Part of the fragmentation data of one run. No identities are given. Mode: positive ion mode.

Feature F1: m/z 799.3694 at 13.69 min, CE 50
m/z 2066.1733 (10000), 1860.0770 (9863), 2374.5479 (9536).

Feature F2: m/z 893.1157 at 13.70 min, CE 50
m/z 5059.1235 (10000), 3162.5684 (8472), 927.4962 (7603), 1397.8678 (7417).

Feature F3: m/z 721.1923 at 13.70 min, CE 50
m/z 110.0713 (10000), 86.0962 (5356), 84.0811 (4954), 129.1021 (3022), 92.9635 (2646).

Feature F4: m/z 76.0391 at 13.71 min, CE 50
m/z 76.0395 (10000), 68.6950 (5674).

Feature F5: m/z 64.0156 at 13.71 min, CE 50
m/z 42.5566 (10000), 60.0591 (9668).

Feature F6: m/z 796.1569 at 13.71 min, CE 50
m/z 110.0714 (10000), 86.0960 (5718), 84.0807 (4565), 740.3383 (3867), 307.9984 (3406), 289.3604 (3364).

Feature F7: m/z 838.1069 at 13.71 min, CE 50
m/z 617.2233 (10000), 113.5730 (9268), 116.8349 (9028), 207.7159 (8579).

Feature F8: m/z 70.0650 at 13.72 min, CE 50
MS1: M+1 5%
m/z 70.0651 (10000).

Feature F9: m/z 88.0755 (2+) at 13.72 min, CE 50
m/z 88.0757 (10000), 70.0650 (5811), 43.0179 (1777), 50.2584 (875), 55.9820 (791).

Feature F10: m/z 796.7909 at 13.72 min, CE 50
m/z 795.0434 (10000), 654.3585 (6963), 714.3581 (6074).

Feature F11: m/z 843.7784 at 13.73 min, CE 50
m/z 836.0449 (10000), 539.1349 (6758).

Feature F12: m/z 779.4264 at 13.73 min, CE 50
m/z 1303.5702 (10000), 2234.5286 (9546).

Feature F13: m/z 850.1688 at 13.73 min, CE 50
m/z 841.8976 (10000).

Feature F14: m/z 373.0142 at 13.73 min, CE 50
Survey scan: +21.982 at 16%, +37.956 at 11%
m/z 75.8641 (10000), 127.0186 (9653), 120.3249 (9355), 56.8691 (8833), 261.9741 (8579).

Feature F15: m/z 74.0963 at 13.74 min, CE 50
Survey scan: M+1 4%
m/z 74.0964 (10000), 46.0651 (1234).

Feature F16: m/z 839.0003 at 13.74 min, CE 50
m/z 228.4270 (10000), 94.1384 (8726), 750.9221 (8018), 486.3031 (6929), 326.9350 (6826), 179.6075 (6372), 100.6906 (6079).

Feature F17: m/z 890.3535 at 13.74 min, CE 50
m/z 654.3580 (10000), 767.4379 (8065), 467.1854 (6066), 866.5123 (5383), 768.4498 (4985), 791.4135 (4637), 465.6545 (4546), 553.3201 (4094).

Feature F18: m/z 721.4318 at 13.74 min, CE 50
m/z 110.0715 (10000), 84.0808 (5815), 86.0963 (5771), 120.0811 (3186).

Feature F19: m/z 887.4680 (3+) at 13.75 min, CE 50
m/z 228.5099 (10000), 228.4365 (9341), 746.8195 (7964), 228.4113 (7778), 257.1657 (7642).

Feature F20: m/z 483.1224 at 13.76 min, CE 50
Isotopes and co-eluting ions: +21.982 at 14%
m/z 166.4793 (10000), 414.4505 (9990), 65.1575 (9707), 87.4096 (9155), 54.2970 (8735), 72.4410 (8237).

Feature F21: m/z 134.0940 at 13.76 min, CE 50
m/z 71.0684 (10000), 70.0651 (3774), 117.0742 (3391), 116.0900 (553).

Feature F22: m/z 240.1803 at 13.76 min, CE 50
m/z 203.3241 (10000), 74.9385 (8760), 154.5210 (8652), 62.2493 (8467), 94.9854 (8398).

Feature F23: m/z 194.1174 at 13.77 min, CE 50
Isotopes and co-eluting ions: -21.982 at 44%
m/z 135.0440 (10000), 194.1174 (5508), 58.0651 (3706), 107.0493 (2223).

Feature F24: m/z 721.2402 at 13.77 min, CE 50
m/z 110.0714 (10000), 84.0807 (6802), 120.0812 (6357), 86.0966 (5762), 93.0446 (3071), 83.9520 (3059), 183.2114 (2913), 111.8607 (2822).

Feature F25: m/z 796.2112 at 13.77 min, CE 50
m/z 110.0717 (10000), 84.0808 (6240), 703.9327 (3579), 648.4097 (3562).

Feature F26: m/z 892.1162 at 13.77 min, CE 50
m/z 110.0711 (10000), 129.1017 (2793), 120.0810 (2311), 95.0603 (661).

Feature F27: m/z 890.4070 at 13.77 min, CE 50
m/z 767.4479 (10000), 654.3634 (8661), 524.2508 (5220), 528.2523 (4480), 554.3036 (4416), 467.1860 (4232), 708.3917 (4217), 427.7399 (3636), 546.2534 (3461), 678.8560 (3408), 584.1088 (3224).

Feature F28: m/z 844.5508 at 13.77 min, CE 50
m/z 110.0714 (10000), 129.1024 (3958), 120.0810 (2605), 441.5189 (2207).

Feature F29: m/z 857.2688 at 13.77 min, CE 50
m/z 110.0718 (10000), 129.1022 (9937), 272.8553 (5195), 125.0913 (4797), 98.8697 (4241), 119.1470 (3821).

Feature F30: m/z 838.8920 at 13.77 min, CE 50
m/z 409.9388 (10000), 91.9533 (9917), 550.9733 (9512), 526.6012 (9336).

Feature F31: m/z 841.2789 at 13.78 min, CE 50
m/z 654.3640 (10000), 767.4526 (9961), 768.4526 (4602), 825.4291 (4556), 553.3033 (4409), 821.4528 (4360), 656.3732 (4185), 566.2933 (3640), 554.2961 (3584).

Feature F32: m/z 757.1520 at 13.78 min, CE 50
m/z 699.1306 (10000), 590.5205 (9631), 546.8721 (9267), 570.4691 (9209), 402.8019 (8765), 491.5295 (8460), 432.1943 (8091), 546.9682 (7963), 740.9217 (7882), 441.0771 (7727), 647.8916 (7690), 677.2921 (7385), 482.7776 (7358), 601.8229 (7316), 627.1740 (7305).

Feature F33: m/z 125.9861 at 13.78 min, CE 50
m/z 108.0447 (10000), 84.9602 (2798), 44.9760 (2764).

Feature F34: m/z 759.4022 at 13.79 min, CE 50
m/z 528.3408 (10000), 499.2808 (9233).

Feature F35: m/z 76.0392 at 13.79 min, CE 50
m/z 76.0393 (10000), 67.7682 (4934), 65.8946 (4897), 52.5760 (4773), 49.0262 (4512).

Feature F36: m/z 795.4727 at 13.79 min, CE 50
m/z 116.0704 (10000), 95.4623 (8550), 98.1960 (7061).

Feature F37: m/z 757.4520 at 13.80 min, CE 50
m/z 715.5162 (10000), 496.6130 (9392), 752.6361 (9313), 655.3643 (9213), 659.2349 (8956), 525.5973 (8916), 534.8789 (8645), 445.7138 (8559), 410.4583 (8486), 724.8502 (7997).

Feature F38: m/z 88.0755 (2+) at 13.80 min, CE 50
m/z 88.0755 (10000), 70.0652 (6226), 43.0178 (3057), 107.7775 (1057), 50.6403 (936), 96.0136 (920), 152.7829 (916).

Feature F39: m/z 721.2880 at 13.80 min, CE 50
m/z 110.0715 (10000), 84.0808 (7119), 120.0807 (4751), 86.0964 (4382), 129.1028 (4177), 581.4587 (3184), 492.0211 (3179), 702.7133 (2991).

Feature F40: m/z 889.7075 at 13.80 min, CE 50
m/z 110.0709 (10000), 120.0804 (3787), 129.1026 (2986), 136.0755 (2306).

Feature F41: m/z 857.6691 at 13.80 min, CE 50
m/z 110.0711 (10000), 129.1024 (6548), 504.8264 (3694), 120.0805 (3547), 327.2953 (3411), 649.3864 (3376), 317.2167 (3274), 261.8833 (3184), 380.4649 (3096), 519.8631 (2932).

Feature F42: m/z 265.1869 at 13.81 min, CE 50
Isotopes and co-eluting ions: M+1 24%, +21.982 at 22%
m/z 151.6930 (10000), 208.2162 (8960).

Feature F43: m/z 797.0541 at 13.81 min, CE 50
m/z 654.3643 (10000), 500.6888 (6440).

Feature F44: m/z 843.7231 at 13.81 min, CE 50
m/z 5344.8916 (10000), 843.7334 (7285), 2352.8892 (7271), 1053.5795 (6577).

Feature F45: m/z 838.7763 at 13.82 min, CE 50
m/z 110.0717 (10000), 184.0338 (6953), 467.9482 (6543), 576.7104 (6509).

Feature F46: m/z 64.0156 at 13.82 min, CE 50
m/z 48.5493 (10000), 40.1035 (9814), 57.4392 (8809), 56.5055 (8774), 42.2642 (8418), 54.6639 (8120), 47.8441 (7383).

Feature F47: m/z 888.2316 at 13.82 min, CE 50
m/z 110.0715 (10000), 94.1763 (8320), 657.0657 (6733), 153.4748 (6484), 107.5039 (6367), 175.7691 (6099), 228.4158 (6094), 266.8388 (5991).

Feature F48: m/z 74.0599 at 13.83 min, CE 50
m/z 46.0651 (10000), 74.0601 (839).

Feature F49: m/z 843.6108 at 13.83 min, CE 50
m/z 646.0209 (10000), 636.1279 (9223).

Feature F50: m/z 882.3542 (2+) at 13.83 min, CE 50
m/z 228.4195 (10000), 482.5914 (9092), 221.5658 (8159), 345.1060 (7812), 334.6503 (7437).

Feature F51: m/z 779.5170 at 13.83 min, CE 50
m/z 669.0745 (10000), 410.4739 (9816).

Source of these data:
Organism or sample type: Homo sapiens (uninfected)
MS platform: Thermo Orbitrap Exploris 240
This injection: treatment: vehicle (DMSO); material: red blood cells; time: 8 h; health: uninfected; chromatography: HILIC; Atlantis Premier BEH Z-HILIC (100 x 2.1mm, 1.7um)
Data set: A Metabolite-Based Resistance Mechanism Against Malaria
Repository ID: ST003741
